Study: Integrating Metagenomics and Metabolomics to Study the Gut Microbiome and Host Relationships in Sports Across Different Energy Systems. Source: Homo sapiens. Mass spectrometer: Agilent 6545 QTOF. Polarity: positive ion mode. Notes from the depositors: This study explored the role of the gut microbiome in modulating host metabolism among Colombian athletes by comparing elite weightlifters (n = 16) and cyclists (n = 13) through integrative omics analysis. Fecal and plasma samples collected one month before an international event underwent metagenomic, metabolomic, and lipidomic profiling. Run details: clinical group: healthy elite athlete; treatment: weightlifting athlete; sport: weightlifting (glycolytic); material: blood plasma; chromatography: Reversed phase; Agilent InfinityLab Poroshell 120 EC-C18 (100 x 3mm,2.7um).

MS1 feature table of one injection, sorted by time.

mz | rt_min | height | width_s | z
104.947 | 19.60 | 1.3e3 | 16 | -
101.948 | 19.61 | 2.1e3 | 14 | -
195.875 | 19.61 | 1.5e3 | 46 | -
79.942 | 19.63 | 3.5e3 | 24 | -
112.956 | 19.63 | 2.9e3 | 56 | -
175.869 | 19.63 | 1.3e3 | 22 | -
90.957 | 19.65 | 6.0e3 | 28 | -
107.950 | 19.65 | 2.8e3 | 7 | -
90.903 | 19.65 | 1.7e3 | 47 | -
154.918 | 19.65 | 1.3e3 | 11 | -
480.765 | 19.66 | 2.1e3 | 27 | -
97.963 | 19.66 | 1.3e3 | 13 | -
122.964 | 19.68 | 2.4e3 | 16 | -
152.903 | 19.73 | 1.6e3 | 5 | -
88.941 | 19.79 | 2.6e3 | 8 | -
170.914 | 19.79 | 1.6e3 | 28 | -
99.958 | 19.81 | 6.5e3 | 16 | -
93.955 | 19.81 | 2.0e3 | 25 | -
67.998 | 19.81 | 1.7e3 | 5 | -
88.942 | 19.99 | 2.0e3 | 46 | -
93.984 | 19.99 | 2.0e3 | 10 | -
97.933 | 19.99 | 1.7e3 | 4 | -
75.974 | 19.99 | 1.6e3 | 9 | -
136.909 | 20.01 | 1.3e3 | 18 | -
118.097 | 20.09 | 1.3e3 | 6 | -
152.903 | 20.16 | 1.2e3 | 7 | -
251.811 | 20.17 | 1.3e3 | 10 | -
81.947 | 20.26 | 1.4e3 | 15 | -
90.957 | 20.47 | 1.9e3 | 65 | -
77.038 | 20.52 | 1.5e3 | 7 | -
72.946 | 20.54 | 5.6e3 | 32 | -
168.925 | 20.57 | 1.2e3 | 66 | -
71.949 | 20.59 | 1.7e3 | 82 | -
100.945 | 20.64 | 1.6e3 | 13 | -
140.952 | 20.65 | 1.5e3 | 6 | -
84.937 | 20.67 | 1.6e3 | 4 | -
154.919 | 20.72 | 1.5e3 | 4 | -
222.112 | 20.73 | 1.4e3 | 21 | -
118.098 | 20.75 | 1.3e3 | 78 | -
79.007 | 20.80 | 1.2e3 | 37 | -
100.948 | 21.03 | 1.4e3 | 5 | -
72.946 | 21.13 | 4.3e3 | 48 | -
58.998 | 21.15 | 1.4e3 | 10 | -
67.998 | 21.20 | 1.9e3 | 6 | -
97.008 | 21.21 | 2.0e3 | 34 | -
86.937 | 21.28 | 1.2e3 | 23 | -
99.958 | 21.30 | 2.1e3 | 39 | -
121.064 | 21.33 | 2.0e3 | 76 | -
156.975 | 21.39 | 1.2e3 | 24 | -
102.013 | 21.41 | 1.4e3 | 6 | -
381.298 | 21.46 | 1.3e3 | 5 | -
222.113 | 21.54 | 1.5e3 | 28 | -
75.974 | 21.71 | 1.4e3 | 11 | -
93.984 | 21.94 | 2.2e3 | 15 | -
